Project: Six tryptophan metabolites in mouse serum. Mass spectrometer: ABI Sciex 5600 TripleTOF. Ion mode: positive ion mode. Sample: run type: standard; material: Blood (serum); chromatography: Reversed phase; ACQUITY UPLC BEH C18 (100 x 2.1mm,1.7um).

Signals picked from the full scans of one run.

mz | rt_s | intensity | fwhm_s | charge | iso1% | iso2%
195.1016 | 746 | 2.0e2 | 36 | - | - | -
820.5843 | 749 | 5.0e2 | 16 | - | - | -
794.0260 | 749 | 4.9e2 | 34 | - | - | -
518.3225 | 749 | 4.4e2 | 18 | - | - | -
444.2651 | 749 | 3.0e2 | 13 | - | - | -
128.9606 | 749 | 2.7e2 | 18 | - | - | -
816.5755 | 751 | 8.4e2 | 10 | - | - | -
839.5127 | 751 | 7.4e2 | 28 | - | - | -
525.3742 | 751 | 6.5e2 | 16 | - | - | -
233.1143 | 751 | 3.4e2 | 31 | - | - | -
770.0569 | 754 | 1.1e3 | 18 | - | - | -
566.3215 | 754 | 6.1e2 | 26 | - | - | -
420.2579 | 754 | 4.2e2 | 26 | - | - | -
778.5490 | 754 | 3.7e2 | 23 | - | - | -
404.7861 | 754 | 2.8e2 | 13 | - | - | -
858.5916 | 756 | 1.0e3 | 36 | - | - | -
831.5608 | 756 | 9.2e2 | 23 | - | - | -
409.7455 | 756 | 5.7e2 | 16 | - | - | -
819.0677 | 756 | 5.4e2 | 26 | - | - | -
436.2604 | 756 | 5.2e2 | 23 | - | - | -
350.2545 | 756 | 4.1e2 | 26 | - | - | -
392.2810 | 756 | 3.5e2 | 39 | - | - | -
437.2833 | 756 | 2.6e2 | 23 | - | - | -
173.0781 | 756 | 2.1e2 | 41 | - | - | -
850.5506 | 759 | 8.3e2 | 36 | - | - | -
757.5577 | 759 | 8.2e2 | 31 | - | - | -
421.2618 | 759 | 6.5e2 | 16 | - | - | -
795.0331 | 759 | 5.8e2 | 16 | - | - | -
844.5229 | 759 | 5.7e2 | 26 | - | - | -
804.0559 | 759 | 4.6e2 | 21 | - | - | -
570.3542 | 759 | 3.1e2 | 28 | - | - | -
413.2755 | 762 | 1.1e3 | 26 | - | - | -
865.5256 | 762 | 9.3e2 | 31 | - | - | -
790.5405 | 762 | 6.2e2 | 16 | - | - | -
908.5008 | 762 | 6.1e2 | 28 | - | - | -
840.5136 | 762 | 5.9e2 | 21 | - | - | -
888.5188 | 762 | 5.5e2 | 26 | - | - | -
479.2943 | 762 | 5.4e2 | 23 | - | - | -
320.1638 | 762 | 3.8e2 | 52 | - | - | -
788.5417 | 764 | 1.2e3 | 21 | - | - | -
423.2614 | 764 | 1.1e3 | 8 | - | - | -
341.1686 | 764 | 7.4e2 | 21 | - | - | -
809.0434 | 764 | 6.1e2 | 13 | - | - | -
369.3502 | 764 | 5.3e2 | 28 | - | - | -
871.8801 | 764 | 5.2e2 | 34 | - | - | -
840.5659 | 767 | 8.9e2 | 18 | - | - | -
411.7644 | 767 | 8.7e2 | 23 | - | - | -
436.7732 | 767 | 6.9e2 | 31 | - | - | -
595.2569 | 767 | 6.3e2 | 39 | - | - | -
803.5485 | 767 | 5.6e2 | 34 | - | - | -
341.1576 | 767 | 5.5e2 | 28 | - | - | -
852.4556 | 767 | 4.5e2 | 16 | - | - | -
115.9631 | 767 | 3.1e2 | 65 | - | - | -
863.4054 | 769 | 8.9e2 | 26 | - | - | -
876.5004 | 769 | 8.9e2 | 28 | - | - | -
143.9587 | 769 | 4.9e2 | 70 | - | - | -
391.2818 | 772 | 1.0e3 | 73 | - | - | -
823.0491 | 772 | 8.5e2 | 21 | - | - | -
529.3070 | 772 | 5.5e2 | 23 | - | - | -
868.5230 | 772 | 5.2e2 | 18 | - | - | -
822.0378 | 772 | 4.9e2 | 39 | - | - | -
251.1607 | 772 | 4.2e2 | 23 | - | - | -
827.0500 | 774 | 1.1e3 | 16 | - | - | -
880.4735 | 774 | 1.1e3 | 41 | - | - | -
310.1343 | 774 | 5.9e2 | 23 | - | - | -
807.0577 | 777 | 1.2e3 | 41 | - | - | -
434.7635 | 777 | 8.5e2 | 21 | - | - | -
415.2479 | 777 | 8.2e2 | 62 | - | - | -
821.5893 | 777 | 7.5e2 | 39 | - | - | -
756.5413 | 777 | 6.5e2 | 13 | - | - | -
108.0804 | 777 | 4.9e2 | 26 | - | - | -
409.7498 | 780 | 1.3e3 | 23 | - | - | -
423.2635 | 780 | 1.2e3 | 49 | 2 | 60 | -
424.7751 | 780 | 1.1e3 | 39 | - | - | -
523.3616 | 780 | 1.1e3 | 47 | - | - | -
524.2727 | 780 | 7.9e2 | 54 | - | - | -
863.5010 | 780 | 5.5e2 | 36 | - | - | -
823.5440 | 782 | 1.3e3 | 18 | - | - | -
850.5789 | 782 | 1.1e3 | 26 | - | - | -
732.5518 | 782 | 7.8e2 | 16 | - | - | -
340.1644 | 787 | 9.6e2 | 21 | - | - | -
796.6271 | 790 | 1.1e3 | 10 | - | - | -
875.5001 | 790 | 9.6e2 | 16 | - | - | -
400.2674 | 790 | 6.5e2 | 18 | - | - | -
60.0441 | 790 | 5.0e2 | 54 | - | - | -
548.2723 | 793 | 1.3e3 | 23 | - | - | -
98.9597 | 793 | 9.7e2 | 10 | - | - | -
100.9561 | 793 | 6.5e2 | 23 | - | - | -
126.9601 | 795 | 1.1e3 | 13 | - | - | -
85.9393 | 795 | 4.1e2 | 13 | - | - | -
124.0865 | 798 | 7.3e2 | 18 | - | - | -
784.0586 | 800 | 1.2e3 | 18 | - | - | -
801.5280 | 800 | 1.0e3 | 18 | - | - | -
84.9942 | 800 | 9.1e2 | 62 | - | - | -
388.9441 | 800 | 5.8e2 | 28 | - | - | -
387.8473 | 800 | 5.7e2 | 28 | - | - | -
390.0121 | 800 | 4.3e2 | 28 | - | - | -
825.0413 | 803 | 1.3e3 | 26 | 2 | 157 | -
390.7718 | 803 | 1.2e3 | 21 | - | - | -
875.5775 | 803 | 1.2e3 | 18 | - | - | -
